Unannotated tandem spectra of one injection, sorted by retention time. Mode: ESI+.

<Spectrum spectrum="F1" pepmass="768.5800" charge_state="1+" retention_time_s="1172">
<ms2>
  <p mass="184.0274" intensity="1.00"/>
  <p mass="185.0099" intensity="0.25"/>
  <p mass="186.0030" intensity="0.07"/>
  <p mass="527.3083" intensity="0.07"/>
  <p mass="528.3713" intensity="0.05"/>
  <p mass="585.5254" intensity="0.06"/>
  <p mass="587.5686" intensity="0.06"/>
  <p mass="709.4265" intensity="0.45"/>
</ms2>
</Spectrum>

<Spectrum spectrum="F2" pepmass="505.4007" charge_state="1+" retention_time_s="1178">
<ms2>
  <p mass="364.3394" intensity="0.08"/>
  <p mass="421.0669" intensity="0.10"/>
  <p mass="445.1825" intensity="0.09"/>
  <p mass="446.1801" intensity="0.06"/>
  <p mass="447.3630" intensity="0.14"/>
  <p mass="487.3050" intensity="0.31"/>
  <p mass="488.3064" intensity="0.25"/>
  <p mass="496.8677" intensity="0.66"/>
  <p mass="497.5580" intensity="0.12"/>
  <p mass="505.3972" intensity="1.00"/>
</ms2>
</Spectrum>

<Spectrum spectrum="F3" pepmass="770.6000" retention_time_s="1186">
<ms2>
  <p mass="184.0337" intensity="1.00"/>
  <p mass="185.0247" intensity="0.22"/>
  <p mass="186.0303" intensity="0.05"/>
  <p mass="646.5785" intensity="0.07"/>
</ms2>
</Spectrum>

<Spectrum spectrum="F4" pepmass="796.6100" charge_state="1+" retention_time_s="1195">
<ms2>
  <p mass="184.0631" intensity="1.00"/>
  <p mass="185.0509" intensity="0.22"/>
  <p mass="186.0464" intensity="0.09"/>
</ms2>
</Spectrum>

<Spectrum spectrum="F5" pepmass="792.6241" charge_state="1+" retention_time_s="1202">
<ms2>
  <p mass="104.1077" intensity="0.06"/>
  <p mass="146.0060" intensity="0.05"/>
  <p mass="184.0737" intensity="1.00"/>
  <p mass="262.2515" intensity="0.06"/>
  <p mass="268.7145" intensity="0.06"/>
  <p mass="443.3261" intensity="0.05"/>
  <p mass="478.3298" intensity="0.24"/>
  <p mass="479.3326" intensity="0.05"/>
  <p mass="486.7204" intensity="0.05"/>
  <p mass="651.5383" intensity="0.15"/>
</ms2>
</Spectrum>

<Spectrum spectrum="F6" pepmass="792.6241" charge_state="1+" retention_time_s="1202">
<ms2>
  <p mass="184.0555" intensity="0.12"/>
  <p mass="478.4117" intensity="0.19"/>
  <p mass="479.3602" intensity="0.12"/>
  <p mass="651.5273" intensity="1.00"/>
  <p mass="664.0739" intensity="0.35"/>
  <p mass="733.5980" intensity="0.09"/>
  <p mass="734.6351" intensity="0.91"/>
  <p mass="774.6863" intensity="0.13"/>
</ms2>
</Spectrum>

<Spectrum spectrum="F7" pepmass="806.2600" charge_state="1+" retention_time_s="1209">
<ms2>
  <p mass="237.0801" intensity="1.00"/>
  <p mass="238.0806" intensity="0.26"/>
  <p mass="239.0766" intensity="0.27"/>
  <p mass="311.0994" intensity="0.06"/>
</ms2>
</Spectrum>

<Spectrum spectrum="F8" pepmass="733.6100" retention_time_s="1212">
<ms2>
  <p mass="184.0737" intensity="1.00"/>
  <p mass="185.0773" intensity="0.25"/>
  <p mass="186.0780" intensity="0.10"/>
</ms2>
</Spectrum>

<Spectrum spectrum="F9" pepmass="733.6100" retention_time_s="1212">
<ms2>
  <p mass="184.0681" intensity="1.00"/>
  <p mass="185.0396" intensity="0.18"/>
  <p mass="186.0762" intensity="0.07"/>
  <p mass="715.7023" intensity="0.11"/>
</ms2>
</Spectrum>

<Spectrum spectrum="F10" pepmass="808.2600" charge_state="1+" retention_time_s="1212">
<ms2>
  <p mass="146.9822" intensity="0.05"/>
  <p mass="184.0736" intensity="0.15"/>
  <p mass="237.0800" intensity="1.00"/>
  <p mass="238.0803" intensity="0.49"/>
  <p mass="239.0764" intensity="0.72"/>
  <p mass="240.0778" intensity="0.14"/>
  <p mass="241.0722" intensity="0.05"/>
  <p mass="311.0998" intensity="0.04"/>
  <p mass="313.0962" intensity="0.05"/>
</ms2>
</Spectrum>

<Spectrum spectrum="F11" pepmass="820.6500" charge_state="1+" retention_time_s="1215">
<ms2>
  <p mass="184.0007" intensity="0.25"/>
  <p mass="761.5741" intensity="0.12"/>
  <p mass="762.5965" intensity="0.27"/>
  <p mass="782.5674" intensity="1.00"/>
  <p mass="783.5739" intensity="0.25"/>
</ms2>
</Spectrum>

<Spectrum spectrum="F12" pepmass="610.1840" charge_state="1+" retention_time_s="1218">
<ms2>
  <p mass="149.0451" intensity="0.14"/>
  <p mass="221.0848" intensity="0.31"/>
  <p mass="239.0956" intensity="0.08"/>
  <p mass="266.9995" intensity="0.11"/>
  <p mass="281.0518" intensity="0.20"/>
  <p mass="285.0103" intensity="0.21"/>
  <p mass="299.0622" intensity="0.12"/>
  <p mass="355.0705" intensity="1.00"/>
  <p mass="400.9852" intensity="0.15"/>
  <p mass="415.0374" intensity="0.09"/>
</ms2>
</Spectrum>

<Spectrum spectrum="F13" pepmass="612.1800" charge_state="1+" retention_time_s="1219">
<ms2>
  <p mass="221.0606" intensity="0.04"/>
  <p mass="281.0793" intensity="0.04"/>
  <p mass="355.0716" intensity="0.57"/>
  <p mass="356.1000" intensity="0.41"/>
  <p mass="357.0525" intensity="1.00"/>
  <p mass="373.0990" intensity="0.06"/>
  <p mass="579.1901" intensity="0.08"/>
  <p mass="595.1008" intensity="0.10"/>
</ms2>
</Spectrum>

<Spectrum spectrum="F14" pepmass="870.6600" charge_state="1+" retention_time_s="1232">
<ms2>
  <p mass="146.9821" intensity="0.41"/>
  <p mass="184.0741" intensity="0.29"/>
  <p mass="307.2654" intensity="0.30"/>
  <p mass="309.2790" intensity="0.41"/>
  <p mass="341.3041" intensity="0.20"/>
  <p mass="506.3600" intensity="0.46"/>
  <p mass="526.3304" intensity="0.62"/>
  <p mass="627.5368" intensity="0.32"/>
  <p mass="649.5186" intensity="1.00"/>
  <p mass="848.5466" intensity="0.46"/>
</ms2>
</Spectrum>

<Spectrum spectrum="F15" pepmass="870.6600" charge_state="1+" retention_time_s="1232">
<ms2>
  <p mass="307.2990" intensity="0.04"/>
  <p mass="526.3615" intensity="0.05"/>
  <p mass="799.5984" intensity="0.04"/>
  <p mass="810.7053" intensity="0.06"/>
  <p mass="811.6115" intensity="0.12"/>
  <p mass="812.7039" intensity="0.26"/>
  <p mass="832.6361" intensity="1.00"/>
  <p mass="833.6403" intensity="0.33"/>
  <p mass="870.6516" intensity="0.33"/>
</ms2>
</Spectrum>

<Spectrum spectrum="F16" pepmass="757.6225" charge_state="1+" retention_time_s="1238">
<ms2>
  <p mass="184.0258" intensity="1.00"/>
  <p mass="633.5227" intensity="0.06"/>
  <p mass="697.4638" intensity="0.08"/>
  <p mass="698.4857" intensity="0.08"/>
  <p mass="739.5901" intensity="0.15"/>
</ms2>
</Spectrum>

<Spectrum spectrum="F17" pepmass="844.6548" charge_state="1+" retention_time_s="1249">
<ms2>
  <p mass="502.3998" intensity="0.77"/>
  <p mass="506.3932" intensity="0.23"/>
  <p mass="659.8116" intensity="0.98"/>
  <p mass="703.7148" intensity="0.29"/>
  <p mass="784.6927" intensity="0.24"/>
  <p mass="785.7839" intensity="0.79"/>
  <p mass="786.6733" intensity="1.00"/>
  <p mass="808.7012" intensity="0.56"/>
  <p mass="809.6151" intensity="0.32"/>
  <p mass="826.9047" intensity="0.58"/>
</ms2>
</Spectrum>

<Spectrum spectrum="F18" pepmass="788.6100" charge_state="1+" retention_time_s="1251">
<ms2>
  <p mass="184.0719" intensity="1.00"/>
  <p mass="185.0713" intensity="0.26"/>
  <p mass="186.0350" intensity="0.09"/>
  <p mass="788.6213" intensity="0.20"/>
</ms2>
</Spectrum>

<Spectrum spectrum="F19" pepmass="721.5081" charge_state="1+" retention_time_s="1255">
<ms2>
  <p mass="133.0863" intensity="0.28"/>
  <p mass="146.9830" intensity="0.15"/>
  <p mass="184.0739" intensity="1.00"/>
  <p mass="185.0779" intensity="0.13"/>
  <p mass="198.0891" intensity="0.13"/>
  <p mass="291.2326" intensity="0.14"/>
  <p mass="495.2663" intensity="0.36"/>
  <p mass="551.3298" intensity="0.66"/>
  <p mass="607.3921" intensity="0.49"/>
  <p mass="663.4554" intensity="0.13"/>
</ms2>
</Spectrum>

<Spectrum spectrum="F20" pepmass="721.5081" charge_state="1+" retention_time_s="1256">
<ms2>
  <p mass="184.0961" intensity="0.10"/>
  <p mass="598.6307" intensity="0.07"/>
  <p mass="599.6039" intensity="0.06"/>
  <p mass="607.4172" intensity="0.06"/>
  <p mass="661.4702" intensity="0.06"/>
  <p mass="663.5499" intensity="1.00"/>
  <p mass="664.6211" intensity="0.06"/>
  <p mass="703.5737" intensity="0.06"/>
  <p mass="704.6213" intensity="0.06"/>
  <p mass="705.5218" intensity="0.52"/>
</ms2>
</Spectrum>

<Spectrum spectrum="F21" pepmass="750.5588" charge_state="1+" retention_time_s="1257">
<ms2>
  <p mass="184.0304" intensity="1.00"/>
  <p mass="185.0652" intensity="0.19"/>
  <p mass="364.2673" intensity="0.06"/>
  <p mass="496.4072" intensity="0.06"/>
  <p mass="625.6394" intensity="0.11"/>
  <p mass="626.5046" intensity="0.12"/>
  <p mass="663.4967" intensity="0.17"/>
  <p mass="732.8832" intensity="0.05"/>
</ms2>
</Spectrum>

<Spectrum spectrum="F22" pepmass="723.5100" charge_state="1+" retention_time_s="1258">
<ms2>
  <p mass="598.5225" intensity="0.05"/>
  <p mass="599.5641" intensity="0.41"/>
  <p mass="638.1021" intensity="0.05"/>
  <p mass="662.7584" intensity="0.06"/>
  <p mass="663.4704" intensity="0.36"/>
  <p mass="664.4752" intensity="1.00"/>
  <p mass="665.5510" intensity="0.05"/>
  <p mass="705.4704" intensity="0.33"/>
  <p mass="706.5592" intensity="0.38"/>
  <p mass="723.5005" intensity="0.75"/>
</ms2>
</Spectrum>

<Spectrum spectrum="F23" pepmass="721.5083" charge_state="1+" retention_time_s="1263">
<ms2>
  <p mass="184.0806" intensity="1.00"/>
  <p mass="185.1937" intensity="0.37"/>
  <p mass="374.7759" intensity="0.29"/>
  <p mass="387.0283" intensity="0.11"/>
  <p mass="403.3500" intensity="0.11"/>
  <p mass="491.2316" intensity="0.23"/>
  <p mass="517.2811" intensity="0.21"/>
  <p mass="661.6699" intensity="0.28"/>
  <p mass="663.6937" intensity="0.18"/>
  <p mass="703.5333" intensity="0.11"/>
</ms2>
</Spectrum>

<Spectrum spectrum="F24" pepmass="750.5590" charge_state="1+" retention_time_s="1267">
<ms2>
  <p mass="184.1440" intensity="1.00"/>
  <p mass="185.0586" intensity="0.22"/>
  <p mass="609.6116" intensity="0.14"/>
  <p mass="625.6560" intensity="0.18"/>
  <p mass="626.6461" intensity="0.44"/>
  <p mass="663.6119" intensity="0.17"/>
  <p mass="691.6125" intensity="0.26"/>
  <p mass="707.6275" intensity="0.16"/>
  <p mass="732.6536" intensity="0.18"/>
  <p mass="741.8055" intensity="0.19"/>
</ms2>
</Spectrum>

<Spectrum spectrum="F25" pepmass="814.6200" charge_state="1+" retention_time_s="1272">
<ms2>
  <p mass="184.0519" intensity="1.00"/>
  <p mass="185.0444" intensity="0.25"/>
  <p mass="186.0415" intensity="0.09"/>
</ms2>
</Spectrum>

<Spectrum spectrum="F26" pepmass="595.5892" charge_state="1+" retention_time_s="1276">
<ms2>
  <p mass="537.5443" intensity="1.00"/>
  <p mass="577.4502" intensity="0.06"/>
</ms2>
</Spectrum>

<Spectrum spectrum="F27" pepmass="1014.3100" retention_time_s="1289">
<ms2>
  <p mass="355.1022" intensity="0.21"/>
  <p mass="429.0679" intensity="0.31"/>
  <p mass="430.1484" intensity="0.23"/>
  <p mass="431.0984" intensity="0.28"/>
  <p mass="503.1040" intensity="0.23"/>
  <p mass="504.0593" intensity="0.16"/>
  <p mass="505.1472" intensity="0.24"/>
  <p mass="964.5771" intensity="0.32"/>
  <p mass="965.2305" intensity="1.00"/>
  <p mass="979.4408" intensity="0.18"/>
</ms2>
</Spectrum>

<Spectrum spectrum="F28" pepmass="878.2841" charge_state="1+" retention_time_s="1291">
<ms2>
  <p mass="237.0692" intensity="0.17"/>
  <p mass="828.6813" intensity="0.17"/>
  <p mass="829.3262" intensity="1.00"/>
</ms2>
</Spectrum>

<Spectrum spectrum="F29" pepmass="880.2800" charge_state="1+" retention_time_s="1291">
<ms2>
  <p mass="163.0609" intensity="0.04"/>
  <p mass="237.0800" intensity="1.00"/>
  <p mass="238.0806" intensity="0.25"/>
  <p mass="239.0764" intensity="0.23"/>
  <p mass="311.0988" intensity="0.05"/>
</ms2>
</Spectrum>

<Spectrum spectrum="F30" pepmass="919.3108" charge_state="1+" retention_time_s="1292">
<ms2>
  <p mass="492.4603" intensity="0.53"/>
  <p mass="768.7380" intensity="0.12"/>
  <p mass="769.7090" intensity="0.16"/>
  <p mass="818.6647" intensity="0.77"/>
  <p mass="833.6559" intensity="0.21"/>
  <p mass="834.6589" intensity="1.00"/>
  <p mass="858.5067" intensity="0.38"/>
  <p mass="859.5926" intensity="0.25"/>
  <p mass="860.6576" intensity="0.30"/>
  <p mass="861.5944" intensity="0.21"/>
</ms2>
</Spectrum>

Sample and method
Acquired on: LTQ Velos ETD
Study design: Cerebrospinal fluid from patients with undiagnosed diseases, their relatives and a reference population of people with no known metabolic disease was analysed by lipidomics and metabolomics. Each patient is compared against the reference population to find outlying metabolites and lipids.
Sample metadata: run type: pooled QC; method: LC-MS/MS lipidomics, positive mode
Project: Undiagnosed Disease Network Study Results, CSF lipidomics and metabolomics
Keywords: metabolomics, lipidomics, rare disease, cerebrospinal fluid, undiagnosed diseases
